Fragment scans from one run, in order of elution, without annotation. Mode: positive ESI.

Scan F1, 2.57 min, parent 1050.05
55.50 (18), 114.09 (16), 129.05 (100), 130.05 (14), 135.04 (17), 148.97 (20), 355.89 (16), 385.98 (15), 657.32 (10), 659.97 (13), 789.98 (7), 816.16 (16), 816.64 (21), 842.43 (23), 845.60 (15), 880.60 (10), 883.00 (18), 921.98 (15), 944.01 (16), 944.09 (17), 972.55 (14), 997.20 (9), 1005.99 (15), 1006.06 (12), 1006.97 (10), 1008.42 (17), 1023.92 (9), 1048.01 (12)

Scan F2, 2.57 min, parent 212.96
73.09 (26), 81.54 (30), 88.95 (39), 97.96 (31), 99.86 (33), 106.96 (55), 115.97 (100), 116.93 (34), 118.07 (29), 122.95 (34), 124.97 (37), 128.44 (37), 133.84 (28), 133.98 (30), 134.49 (40), 134.94 (48), 138.96 (32), 142.88 (29), 142.99 (60), 143.48 (32), 155.46 (36), 174.98 (26), 175.94 (33), 184.98 (23), 188.97 (25), 195.92 (30), 206.99 (25), 208.92 (24)

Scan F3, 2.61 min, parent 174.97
60.42 (15), 63.83 (14), 69.63 (16), 77.65 (15), 96.95 (20), 97.96 (22), 98.96 (18), 107.00 (17), 107.46 (16), 112.85 (19), 116.94 (16), 119.95 (18), 124.98 (31), 126.02 (16), 133.98 (39), 134.48 (52), 134.96 (16), 134.98 (16), 136.33 (16), 138.95 (56), 138.98 (15), 139.96 (16), 140.96 (18), 153.97 (16), 156.96 (65), 158.96 (22), 163.96 (21), 174.97 (100)

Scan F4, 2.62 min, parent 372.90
48.10 (23), 180.95 (54), 256.88 (63), 268.87 (60), 275.43 (54), 285.84 (63), 307.87 (41), 314.12 (69), 318.85 (26), 319.87 (62), 320.86 (54), 321.87 (50), 327.83 (56), 327.88 (46), 336.87 (41), 338.86 (41), 339.90 (58), 340.08 (49), 346.87 (40), 349.55 (26), 354.88 (93), 355.88 (51), 356.17 (48), 356.89 (34), 362.12 (59), 363.08 (26), 370.87 (41), 372.89 (100)

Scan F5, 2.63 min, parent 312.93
101.12 (46), 158.92 (32), 164.92 (38), 171.03 (35), 221.44 (45), 226.55 (40), 236.90 (35), 237.88 (32), 242.95 (49), 246.91 (37), 258.90 (51), 259.90 (37), 266.97 (32), 270.91 (46), 273.90 (46), 274.92 (39), 276.91 (88), 277.91 (67), 278.84 (39), 278.92 (43), 285.42 (34), 287.12 (50), 294.92 (100), 295.92 (39), 296.90 (32), 299.89 (40), 300.39 (41), 312.93 (75)

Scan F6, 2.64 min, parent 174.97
87.91 (17), 88.53 (16), 88.63 (16), 89.95 (16), 106.98 (16), 113.92 (17), 114.09 (13), 115.97 (16), 119.96 (20), 120.95 (13), 122.95 (28), 122.98 (21), 124.97 (15), 126.06 (16), 127.94 (15), 134.01 (16), 134.48 (19), 137.49 (21), 138.95 (54), 139.96 (14), 140.42 (21), 140.96 (27), 142.99 (14), 145.96 (16), 154.96 (15), 156.96 (100), 157.96 (25), 174.97 (96)

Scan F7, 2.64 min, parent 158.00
56.36 (25), 59.11 (22), 90.86 (30), 96.11 (35), 97.95 (33), 99.72 (24), 104.95 (21), 106.97 (100), 106.99 (22), 115.97 (30), 116.00 (28), 119.93 (27), 120.94 (40), 121.94 (22), 124.22 (25), 124.93 (29), 124.97 (30), 125.48 (26), 125.98 (25), 126.72 (23), 129.07 (24), 133.98 (92), 134.94 (28), 134.97 (35), 135.00 (32), 136.94 (21), 142.99 (26), 146.99 (33)

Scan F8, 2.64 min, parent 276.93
96.99 (28), 112.93 (24), 116.93 (29), 117.93 (30), 152.96 (24), 164.93 (56), 170.05 (24), 170.96 (24), 176.90 (30), 180.95 (39), 183.91 (44), 192.93 (36), 194.90 (24), 198.93 (100), 198.96 (53), 203.93 (26), 211.94 (35), 217.97 (29), 224.43 (28), 230.93 (28), 231.93 (26), 234.92 (34), 234.95 (70), 235.95 (41), 239.92 (34), 241.12 (26), 254.90 (24), 257.98 (26)

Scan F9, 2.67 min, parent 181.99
45.52 (27), 50.67 (28), 52.71 (42), 60.94 (22), 92.03 (35), 92.59 (26), 97.96 (41), 106.96 (53), 107.46 (29), 113.96 (25), 115.97 (25), 120.95 (32), 122.99 (29), 124.97 (100), 125.17 (25), 127.11 (23), 133.98 (27), 134.94 (22), 138.80 (32), 142.99 (31), 152.96 (54), 155.90 (27), 156.60 (30), 156.99 (23), 163.97 (25), 173.47 (35), 174.97 (23), 174.99 (32)

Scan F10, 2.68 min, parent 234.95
80.23 (23), 91.16 (30), 98.00 (30), 108.37 (27), 110.25 (25), 110.98 (33), 120.96 (28), 132.71 (28), 133.85 (28), 138.94 (31), 138.96 (30), 155.93 (38), 159.01 (28), 160.91 (30), 162.00 (32), 167.03 (29), 168.93 (28), 176.83 (25), 180.92 (27), 184.97 (28), 200.93 (51), 200.95 (29), 205.06 (26), 208.93 (62), 216.94 (54), 218.95 (26), 231.02 (39), 234.95 (100)

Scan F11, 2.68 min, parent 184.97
88.96 (26), 97.73 (28), 97.96 (29), 98.46 (19), 98.96 (30), 102.95 (22), 103.77 (27), 104.97 (20), 108.46 (24), 115.05 (20), 115.95 (27), 118.96 (27), 122.97 (20), 124.98 (75), 133.98 (76), 134.10 (27), 134.48 (34), 134.94 (20), 136.95 (22), 137.67 (27), 138.96 (38), 139.94 (22), 142.98 (100), 144.97 (20), 156.97 (23), 163.96 (20), 175.00 (20), 176.98 (28)

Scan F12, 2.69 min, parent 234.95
46.36 (28), 51.94 (22), 62.85 (22), 101.33 (22), 124.52 (22), 132.91 (20), 133.00 (26), 134.94 (21), 138.96 (22), 144.01 (24), 160.92 (26), 168.92 (18), 171.35 (19), 178.92 (22), 180.92 (37), 182.92 (22), 186.94 (45), 191.92 (21), 194.92 (21), 198.93 (51), 199.21 (20), 200.93 (33), 209.43 (22), 214.95 (19), 215.96 (19), 216.94 (70), 217.97 (21), 234.95 (100)

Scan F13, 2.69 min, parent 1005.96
84.91 (15), 341.93 (21), 506.33 (28), 545.96 (21), 549.96 (33), 590.61 (20), 597.94 (25), 645.14 (23), 661.92 (27), 666.08 (17), 678.00 (15), 701.68 (16), 746.04 (15), 790.00 (21), 791.99 (23), 802.28 (17), 810.96 (21), 848.61 (15), 858.64 (29), 902.02 (17), 943.97 (15), 944.02 (19), 944.57 (25), 944.99 (17), 1005.70 (29), 1005.96 (100), 1006.08 (23), 1006.20 (20)

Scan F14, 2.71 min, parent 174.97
66.03 (19), 71.08 (15), 71.45 (17), 77.60 (15), 88.95 (16), 98.96 (15), 115.97 (22), 116.93 (21), 120.94 (18), 123.96 (17), 124.98 (29), 125.97 (19), 128.96 (17), 130.84 (15), 132.90 (19), 133.98 (34), 134.48 (33), 136.94 (24), 138.95 (100), 139.96 (25), 140.96 (19), 142.99 (28), 152.01 (16), 156.96 (48), 157.96 (18), 158.97 (36), 163.96 (30), 174.97 (56)

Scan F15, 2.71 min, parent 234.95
52.19 (29), 63.63 (31), 97.97 (26), 98.93 (31), 106.02 (27), 134.94 (39), 143.49 (26), 146.53 (22), 146.99 (30), 156.97 (34), 157.99 (25), 158.92 (27), 165.04 (24), 168.93 (37), 177.71 (27), 179.93 (36), 180.92 (31), 181.91 (33), 184.97 (29), 190.93 (25), 198.93 (100), 199.95 (31), 200.92 (29), 203.91 (31), 213.42 (37), 216.94 (95), 232.97 (39), 234.95 (49)

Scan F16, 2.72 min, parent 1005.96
86.91 (26), 158.96 (24), 175.04 (31), 216.14 (35), 341.95 (29), 389.40 (4), 545.97 (14), 548.49 (13), 659.96 (26), 723.27 (33), 819.86 (14), 882.00 (14), 882.63 (22), 900.41 (13), 903.01 (36), 911.96 (15), 923.77 (25), 943.94 (27), 943.99 (60), 944.95 (18), 945.03 (24), 962.66 (18), 1005.96 (100), 1005.99 (26), 1006.00 (80)

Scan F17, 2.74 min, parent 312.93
62.95 (30), 99.00 (34), 104.93 (32), 113.15 (33), 165.14 (35), 177.07 (44), 192.92 (34), 202.52 (39), 215.91 (35), 225.39 (41), 230.92 (42), 237.87 (41), 241.93 (35), 244.94 (33), 252.92 (54), 254.91 (38), 258.90 (83), 260.92 (37), 264.12 (36), 276.91 (100), 277.92 (36), 278.91 (39), 280.39 (38), 284.42 (34), 286.26 (31), 295.90 (43), 296.92 (59), 313.19 (39)

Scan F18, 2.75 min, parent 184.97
54.30 (29), 68.04 (21), 89.16 (26), 97.96 (30), 106.96 (24), 107.47 (22), 107.96 (26), 115.97 (27), 116.47 (27), 116.94 (21), 120.95 (25), 122.99 (21), 124.97 (89), 125.48 (26), 126.48 (31), 133.98 (50), 134.48 (20), 134.98 (21), 136.95 (22), 136.97 (23), 138.96 (20), 142.98 (100), 143.48 (34), 156.97 (22), 163.98 (27), 172.94 (20), 174.97 (24), 184.98 (21)

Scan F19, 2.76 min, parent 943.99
342.83 (2), 377.47 (17), 395.48 (16), 423.97 (13), 424.47 (19), 451.49 (20), 473.38 (16), 480.37 (22), 480.48 (22), 489.98 (18), 498.34 (18), 498.51 (13), 545.95 (5), 546.95 (11), 657.98 (14), 731.13 (15), 741.24 (9), 783.08 (13), 799.40 (7), 837.59 (18), 856.12 (9), 902.98 (8), 943.85 (6), 943.99 (100), 944.07 (11)

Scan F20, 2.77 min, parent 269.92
69.25 (5), 79.29 (22), 100.99 (52), 118.93 (24), 122.07 (34), 133.98 (21), 135.94 (56), 140.96 (46), 152.95 (40), 153.07 (44), 180.98 (40), 183.03 (57), 188.97 (38), 193.03 (39), 203.92 (24), 207.01 (37), 207.94 (56), 212.93 (40), 221.93 (80), 231.44 (45), 234.95 (100), 235.94 (23), 244.40 (36), 248.94 (13), 265.91 (54), 269.94 (43)

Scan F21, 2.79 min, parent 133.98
50.93 (31), 88.95 (39), 111.34 (4), 116.93 (34), 118.92 (24), 133.98 (100)

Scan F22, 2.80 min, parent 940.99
108.20 (20), 172.06 (59), 182.29 (32), 395.47 (54), 432.53 (15), 433.36 (16), 480.52 (9), 499.00 (8), 507.47 (68), 545.95 (34), 560.98 (31), 606.70 (32), 658.00 (31), 677.99 (41), 708.73 (56), 718.15 (42), 755.70 (48), 760.54 (42), 789.96 (45), 873.76 (16), 881.99 (20), 902.01 (100), 903.04 (38), 905.61 (49), 920.24 (22), 921.73 (21)

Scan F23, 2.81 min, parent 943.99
71.39 (16), 395.48 (29), 395.99 (26), 402.35 (33), 451.49 (28), 507.49 (25), 508.01 (35), 525.79 (25), 556.64 (34), 577.18 (17), 699.87 (26), 711.01 (22), 726.78 (19), 821.00 (19), 850.10 (18), 882.97 (12), 908.47 (22), 924.10 (12), 926.03 (6), 937.65 (8), 941.50 (21), 943.99 (100), 944.15 (5)

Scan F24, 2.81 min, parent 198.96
47.20 (39), 49.27 (25), 80.95 (28), 111.26 (31), 114.31 (30), 115.97 (25), 117.00 (30), 120.95 (55), 120.97 (28), 122.95 (31), 124.97 (26), 134.94 (27), 138.95 (100), 138.96 (66), 139.96 (29), 140.95 (25), 140.96 (29), 152.96 (28), 156.96 (60), 157.00 (28), 158.97 (39), 171.97 (28), 174.97 (52), 174.99 (26), 175.98 (36), 188.97 (36), 193.00 (33), 195.00 (49)

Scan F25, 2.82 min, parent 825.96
97.86 (43), 152.44 (43), 218.91 (28), 263.90 (36), 264.89 (34), 267.84 (35), 283.92 (32), 319.94 (29), 339.89 (27), 449.92 (30), 469.99 (27), 472.92 (31), 509.75 (31), 557.26 (26), 561.92 (27), 577.97 (24), 581.93 (35), 584.94 (21), 616.83 (26), 653.93 (24), 658.79 (23), 673.95 (26), 693.94 (38), 711.80 (28), 782.01 (24), 809.66 (23), 825.96 (100), 826.06 (29)

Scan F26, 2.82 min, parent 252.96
56.29 (9), 95.00 (9), 138.96 (12), 143.27 (10), 150.04 (14), 154.05 (10), 154.66 (11), 156.96 (9), 164.97 (13), 166.94 (8), 166.96 (10), 174.98 (13), 189.93 (12), 196.91 (9), 198.93 (32), 199.91 (10), 199.93 (18), 205.91 (10), 205.95 (13), 214.53 (9), 216.94 (36), 220.89 (11), 234.95 (100), 235.94 (31), 235.97 (9), 236.95 (18), 237.17 (9), 252.95 (42)

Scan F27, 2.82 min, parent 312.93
149.06 (12), 170.51 (14), 182.99 (13), 192.30 (19), 194.90 (19), 200.94 (14), 214.94 (10), 228.88 (14), 232.96 (14), 236.61 (16), 253.42 (11), 258.89 (14), 258.93 (14), 259.90 (16), 260.45 (11), 262.86 (13), 263.91 (13), 265.05 (9), 273.90 (16), 276.91 (30), 278.91 (26), 286.91 (12), 291.02 (16), 294.92 (100), 296.88 (14), 296.92 (31), 297.90 (11), 312.91 (22)

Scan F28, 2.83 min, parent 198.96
46.51 (17), 62.88 (19), 80.14 (27), 99.96 (25), 107.00 (53), 108.46 (25), 116.93 (27), 116.97 (21), 120.95 (33), 122.95 (28), 127.51 (18), 134.94 (28), 138.95 (69), 138.97 (81), 139.97 (19), 140.96 (48), 142.96 (29), 150.96 (19), 152.96 (25), 156.96 (63), 158.97 (24), 168.93 (21), 170.96 (23), 174.97 (100), 175.97 (20), 176.98 (74), 179.93 (29), 194.99 (19)

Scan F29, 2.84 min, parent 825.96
86.06 (21), 209.94 (20), 210.92 (21), 239.33 (17), 247.92 (17), 263.91 (18), 306.42 (24), 346.99 (15), 354.95 (20), 360.89 (20), 377.92 (15), 416.94 (15), 447.92 (18), 449.91 (20), 549.79 (15), 564.94 (16), 581.94 (17), 585.70 (14), 641.69 (30), 658.69 (15), 664.69 (26), 673.95 (15), 693.01 (16), 693.94 (15), 694.94 (14), 822.03 (15), 825.96 (100), 826.05 (15)

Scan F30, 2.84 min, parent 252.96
50.96 (11), 77.71 (11), 106.66 (11), 118.65 (12), 150.03 (12), 158.90 (11), 168.92 (11), 170.96 (10), 180.92 (11), 183.91 (12), 195.68 (11), 198.93 (34), 199.96 (11), 200.94 (21), 203.93 (12), 208.92 (12), 212.92 (12), 216.94 (28), 217.93 (12), 218.94 (11), 228.95 (11), 231.43 (14), 231.78 (11), 234.95 (100), 235.95 (18), 236.96 (29), 237.96 (11), 252.95 (25)

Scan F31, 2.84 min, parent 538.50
64.43 (24), 150.96 (23), 176.00 (29), 252.86 (29), 273.47 (28), 312.45 (40), 320.91 (21), 321.46 (26), 321.92 (22), 332.86 (26), 350.85 (21), 352.88 (24), 364.90 (19), 368.89 (18), 370.96 (24), 374.82 (22), 383.04 (25), 395.48 (100), 412.84 (20), 415.88 (30), 424.46 (42), 428.38 (26), 428.84 (24), 430.31 (19), 433.93 (27), 441.23 (22), 442.49 (21), 495.99 (25)

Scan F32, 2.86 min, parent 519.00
106.96 (79), 149.94 (72), 167.95 (85), 169.00 (70), 170.98 (83), 175.99 (83), 181.02 (77), 205.12 (68), 246.99 (94), 252.93 (72), 258.89 (83), 261.79 (98), 262.14 (74), 282.47 (79), 288.02 (79), 318.91 (70), 329.48 (85), 338.94 (75), 348.49 (83), 364.90 (98), 395.48 (96), 433.95 (81), 434.95 (94), 435.91 (100), 453.95 (74), 462.80 (81), 472.94 (87), 498.82 (81)

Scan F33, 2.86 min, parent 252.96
45.12 (19), 106.42 (19), 133.98 (26), 136.95 (17), 145.02 (19), 156.26 (19), 174.99 (18), 179.52 (20), 181.42 (23), 183.91 (22), 191.94 (24), 191.99 (21), 196.95 (18), 198.93 (59), 199.06 (19), 204.94 (20), 208.92 (18), 216.82 (18), 216.94 (80), 217.94 (20), 220.89 (20), 234.95 (100), 235.94 (43), 236.95 (18), 239.94 (19), 240.44 (24), 248.86 (22), 252.95 (30)

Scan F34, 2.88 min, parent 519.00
226.17 (35), 226.47 (40), 229.92 (26), 244.98 (28), 246.93 (26), 247.93 (57), 250.92 (27), 256.96 (47), 268.92 (30), 297.36 (27), 312.47 (65), 319.94 (31), 321.94 (51), 337.26 (29), 339.47 (100), 341.93 (32), 341.96 (27), 347.88 (28), 360.28 (33), 395.50 (30), 409.29 (28), 413.94 (38), 431.96 (30), 433.96 (28), 442.47 (27), 451.94 (33), 453.93 (41), 466.31 (32)

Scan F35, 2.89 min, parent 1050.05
76.67 (19), 108.21 (22), 115.25 (3), 126.02 (31), 129.05 (100), 130.06 (26), 183.30 (6), 338.94 (13), 677.96 (13), 797.62 (20), 828.05 (8), 828.77 (10), 844.23 (20), 900.59 (18), 922.01 (11), 923.00 (17), 923.05 (17), 973.55 (11), 1007.95 (13), 1008.15 (22), 1028.96 (16)

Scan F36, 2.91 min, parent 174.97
55.33 (26), 90.97 (27), 93.94 (28), 115.97 (29), 118.93 (29), 120.94 (22), 121.95 (5), 124.97 (36), 125.00 (30), 129.99 (33), 132.84 (27), 133.98 (34), 138.96 (28), 139.95 (27), 140.96 (23), 142.54 (28), 146.49 (41), 152.95 (19), 156.45 (24), 156.96 (55), 158.98 (26), 163.79 (28), 163.97 (38), 164.97 (35), 170.96 (26), 171.97 (25), 174.97 (100)

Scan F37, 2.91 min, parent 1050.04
128.06 (37), 129.05 (100), 129.31 (11), 130.06 (25), 130.16 (29), 131.00 (13), 330.39 (40), 377.90 (26), 444.92 (19), 565.95 (28), 788.97 (18), 816.67 (32), 856.55 (24), 877.56 (20), 899.58 (13), 902.64 (12), 921.98 (10), 929.47 (19), 944.00 (19), 944.04 (24), 1005.85 (23), 1005.94 (21), 1006.06 (15), 1006.17 (24), 1006.97 (13), 1008.95 (21), 1009.04 (19), 1024.04 (21)

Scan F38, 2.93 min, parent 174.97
57.07 (14), 83.19 (11), 88.96 (18), 97.96 (14), 97.99 (17), 106.97 (15), 116.93 (16), 119.67 (13), 120.60 (11), 120.92 (13), 120.95 (16), 125.97 (15), 127.74 (12), 130.18 (12), 133.44 (13), 134.53 (13), 134.94 (14), 138.95 (100), 139.93 (15), 139.95 (11), 140.96 (14), 142.98 (38), 145.97 (14), 150.95 (16), 154.99 (14), 156.97 (37), 170.96 (14), 174.97 (57)

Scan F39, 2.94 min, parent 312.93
51.88 (33), 143.86 (25), 148.48 (31), 151.81 (31), 164.02 (31), 174.99 (33), 185.18 (29), 185.98 (24), 192.95 (33), 209.96 (35), 223.91 (23), 224.92 (27), 243.41 (26), 250.87 (29), 251.90 (34), 258.89 (55), 260.89 (24), 261.91 (25), 263.89 (33), 270.42 (34), 270.88 (27), 272.87 (29), 276.91 (61), 294.91 (100), 295.90 (35), 296.91 (23), 306.86 (26), 312.92 (50)

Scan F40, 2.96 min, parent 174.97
73.45 (15), 98.66 (28), 100.95 (40), 106.96 (20), 116.93 (38), 116.97 (39), 120.95 (38), 121.95 (37), 131.21 (49), 132.98 (41), 133.98 (56), 134.95 (52), 138.95 (66), 138.99 (34), 139.95 (55), 140.05 (48), 140.96 (41), 141.57 (36), 142.98 (100), 143.98 (23), 155.51 (23), 156.96 (65), 157.72 (21), 157.85 (21), 157.97 (41), 158.28 (22), 158.97 (49), 174.98 (67)

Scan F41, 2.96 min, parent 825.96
185.83 (18), 194.95 (22), 288.00 (22), 305.92 (23), 337.93 (19), 355.90 (28), 357.90 (23), 419.88 (33), 446.88 (22), 469.93 (21), 572.74 (37), 581.85 (20), 581.92 (23), 617.87 (24), 622.75 (17), 637.16 (21), 637.96 (19), 642.89 (20), 667.22 (24), 681.03 (17), 693.95 (19), 694.92 (27), 695.95 (17), 734.70 (22), 747.73 (18), 823.01 (28), 825.96 (100), 826.04 (26)

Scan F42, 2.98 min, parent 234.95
71.00 (23), 99.02 (22), 104.50 (19), 108.44 (27), 111.02 (22), 113.97 (21), 120.95 (25), 127.10 (19), 132.90 (19), 147.93 (27), 148.41 (23), 176.46 (24), 180.94 (35), 181.20 (20), 182.98 (22), 198.93 (70), 200.92 (24), 200.94 (22), 201.93 (32), 202.94 (23), 202.98 (27), 203.89 (22), 203.92 (20), 212.92 (19), 213.94 (28), 216.94 (71), 232.96 (22), 234.95 (100)

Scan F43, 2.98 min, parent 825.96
52.37 (18), 62.46 (24), 66.16 (33), 165.57 (41), 245.90 (31), 254.96 (29), 266.92 (26), 357.90 (27), 358.89 (28), 359.89 (24), 372.94 (32), 415.95 (37), 447.92 (25), 449.90 (22), 462.82 (18), 467.94 (22), 469.91 (23), 471.95 (32), 506.81 (26), 581.94 (28), 629.74 (39), 693.95 (22), 695.94 (27), 695.97 (20), 778.71 (27), 808.01 (26), 825.86 (19), 825.97 (100)

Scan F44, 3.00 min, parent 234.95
61.00 (18), 119.02 (20), 129.94 (21), 134.95 (24), 138.53 (19), 138.96 (18), 157.01 (24), 161.13 (19), 163.96 (28), 168.92 (18), 168.97 (20), 170.02 (20), 172.48 (19), 182.72 (23), 185.93 (20), 191.94 (22), 195.90 (22), 196.95 (23), 198.94 (18), 199.91 (19), 204.95 (20), 208.93 (21), 218.94 (18), 218.97 (20), 230.93 (23), 231.44 (29), 231.94 (22), 234.94 (100)

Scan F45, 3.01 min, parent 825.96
111.76 (20), 281.91 (26), 285.91 (19), 346.92 (19), 355.93 (17), 361.94 (19), 362.92 (24), 429.93 (17), 438.58 (20), 453.94 (27), 467.14 (23), 469.92 (21), 470.90 (16), 507.79 (26), 518.41 (20), 581.91 (20), 693.93 (17), 695.91 (20), 695.94 (16), 711.41 (18), 711.95 (26), 715.93 (22), 717.13 (18), 733.54 (22), 821.15 (17), 825.86 (16), 825.97 (100), 826.08 (17)

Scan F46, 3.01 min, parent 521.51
95.02 (58), 150.97 (51), 166.03 (59), 175.99 (54), 247.94 (99), 250.87 (45), 264.97 (70), 285.88 (54), 312.47 (58), 319.93 (45), 320.46 (71), 321.88 (44), 330.58 (57), 337.12 (55), 339.49 (100), 351.86 (54), 358.87 (47), 362.39 (76), 364.88 (45), 368.50 (44), 370.47 (45), 425.84 (57), 451.94 (48), 453.84 (54), 453.95 (76), 455.81 (58), 489.74 (44), 521.86 (45)

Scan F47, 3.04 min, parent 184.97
61.25 (26), 88.95 (29), 97.96 (20), 97.99 (22), 98.92 (19), 98.97 (17), 106.96 (49), 107.46 (34), 107.97 (25), 115.97 (27), 116.93 (27), 122.95 (19), 122.96 (21), 124.98 (53), 125.47 (20), 126.47 (25), 133.98 (100), 134.94 (21), 135.98 (22), 136.94 (20), 138.96 (26), 142.98 (48), 143.98 (27), 146.95 (26), 156.95 (18), 156.98 (28), 172.96 (25), 176.98 (17)

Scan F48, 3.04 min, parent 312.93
109.00 (35), 109.26 (45), 112.09 (37), 165.09 (50), 224.89 (43), 228.88 (83), 231.89 (50), 236.91 (27), 252.92 (37), 258.86 (41), 258.90 (83), 259.90 (36), 260.91 (43), 261.15 (28), 272.29 (28), 276.91 (97), 277.91 (33), 278.90 (90), 286.91 (46), 290.90 (36), 292.92 (34), 294.91 (100), 295.92 (32), 296.90 (43), 297.91 (30), 298.89 (32), 299.91 (43), 312.93 (36)

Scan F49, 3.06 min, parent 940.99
283.47 (62), 320.93 (30), 395.59 (55), 424.48 (60), 451.38 (44), 451.51 (67), 453.98 (42), 498.62 (75), 499.01 (55), 507.49 (100), 554.14 (34), 589.67 (40), 589.98 (38), 605.73 (55), 621.95 (36), 631.74 (62), 658.94 (52), 692.12 (55), 729.85 (49), 738.06 (79), 772.87 (36), 791.01 (33), 795.75 (48), 797.60 (48), 848.17 (32), 893.09 (41), 902.02 (41), 927.82 (47)

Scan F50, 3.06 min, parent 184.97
51.47 (28), 51.55 (29), 88.95 (47), 97.96 (32), 98.45 (34), 98.97 (25), 101.86 (34), 104.00 (30), 106.96 (29), 115.97 (83), 116.93 (27), 120.95 (31), 124.98 (100), 130.97 (26), 133.95 (28), 133.98 (32), 141.98 (25), 142.98 (30), 143.98 (35), 152.95 (25), 154.96 (27), 155.95 (30), 156.98 (29), 158.98 (35), 164.98 (30), 172.97 (34), 174.99 (28), 184.97 (26)

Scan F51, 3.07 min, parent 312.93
119.08 (23), 140.54 (26), 151.81 (23), 178.31 (26), 178.47 (25), 197.98 (32), 200.94 (31), 208.93 (23), 211.90 (23), 236.87 (24), 242.93 (25), 243.88 (23), 246.90 (28), 255.38 (28), 258.90 (25), 264.91 (33), 264.93 (35), 269.92 (23), 276.91 (75), 277.90 (21), 278.91 (29), 286.42 (25), 286.89 (25), 287.97 (25), 294.91 (100), 296.92 (39), 312.93 (47), 313.20 (23)

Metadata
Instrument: maXis
Run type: blank
Project: ICBG Stuffs Upload
Keywords: proteomics
MassIVE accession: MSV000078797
